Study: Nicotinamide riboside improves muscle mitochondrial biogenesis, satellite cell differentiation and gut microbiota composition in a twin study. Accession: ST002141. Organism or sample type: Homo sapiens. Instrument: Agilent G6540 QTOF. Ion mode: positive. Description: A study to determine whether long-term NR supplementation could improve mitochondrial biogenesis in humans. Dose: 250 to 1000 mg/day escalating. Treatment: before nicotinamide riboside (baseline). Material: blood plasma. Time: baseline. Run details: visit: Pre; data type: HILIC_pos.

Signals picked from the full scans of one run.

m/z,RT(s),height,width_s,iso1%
282.277,181,5.5e2,8,-
283.174,181,4.9e2,7,-
231.171,181,4.6e2,6,-
195.149,181,4.5e2,10,-
197.128,181,1.0e3,5,-
142.097,181,4.7e2,24,-
224.176,181,4.4e2,9,-
601.511,181,4.3e2,8,-
111.091,181,3.8e2,7,-
64.016,182,2.0e3,49,-
114.055,182,9.0e2,10,-
153.138,182,3.7e2,13,-
156.113,183,5.9e2,10,-
334.137,183,5.2e2,12,-
173.129,183,4.4e2,7,-
300.200,183,4.3e2,10,-
155.118,183,4.2e2,17,-
80.947,183,4.2e2,11,-
279.161,183,3.8e2,7,-
172.097,183,5.3e2,9,-
602.522,183,4.0e2,4,-
484.380,183,3.8e2,6,-
382.379,184,9.0e2,20,-
708.493,184,5.8e2,15,-
213.140,184,4.3e2,11,-
600.468,185,1.1e3,18,-
90.935,185,4.5e2,23,-
213.195,185,4.1e2,7,-
547.399,185,4.0e2,7,-
603.534,185,1.0e3,6,51
601.518,185,6.0e2,6,-
243.205,185,4.1e2,2,-
147.982,185,3.9e2,4,-
702.534,186,6.8e2,10,-
139.050,186,6.3e2,9,-
410.348,186,5.1e2,4,-
885.546,186,4.2e2,10,-
528.433,186,4.6e2,6,-
385.349,186,3.9e2,10,-
125.937,187,1.4e3,5,-
319.284,187,5.5e2,9,-
672.526,187,5.1e2,12,-
131.162,187,4.9e2,8,-
312.156,187,4.4e2,10,-
114.091,187,4.4e2,7,-
127.935,188,6.1e2,3,-
601.469,188,4.6e2,16,-
171.149,188,4.2e2,9,-
377.327,188,1.4e3,29,-
316.322,188,5.8e2,15,-
440.377,188,5.1e2,10,-
645.500,188,3.7e2,4,-
381.341,189,7.5e2,30,-
557.445,189,6.8e2,18,-
378.321,189,5.8e2,13,-
193.143,189,5.7e2,2,-
349.295,189,3.7e2,7,-
226.159,189,1.2e3,72,-
158.964,189,6.8e2,6,-
298.117,189,4.7e2,5,-
229.199,190,6.9e2,4,-
454.373,190,3.9e2,7,-
341.132,190,3.8e2,7,-
158.067,191,9.0e2,5,-
378.328,191,6.0e2,14,-
262.254,191,4.7e2,16,-
710.203,191,4.1e2,11,-
572.444,191,4.0e2,9,-
203.065,192,7.8e2,6,-
226.106,192,6.4e2,4,-
195.185,192,5.2e2,10,-
89.060,192,5.2e2,5,-
214.181,192,4.7e2,8,-
859.534,192,4.3e2,4,-
924.024,192,4.0e2,4,-
857.513,192,3.9e2,2,-
575.501,193,7.3e2,7,55
577.519,193,5.8e2,5,-
234.221,194,8.1e2,5,-
199.129,194,7.5e2,15,-
237.233,194,5.7e2,16,-
208.133,194,4.7e2,8,-
708.498,194,3.8e2,10,-
112.896,195,8.8e2,3,-
190.912,195,8.7e2,2,-
281.091,195,6.6e2,4,-
466.296,195,5.9e2,3,-
223.219,195,4.5e2,4,-
174.124,195,4.1e2,8,-
610.719,196,8.8e2,2,-
701.409,196,8.8e2,7,52
422.303,196,7.3e2,7,-
157.134,196,6.4e2,7,-
266.154,196,6.3e2,5,-
227.157,196,6.1e2,5,-
358.833,196,1.3e3,2,-
946.568,196,6.3e2,2,-
230.187,196,5.7e2,5,-
410.229,196,5.5e2,4,-
244.077,196,4.7e2,4,-
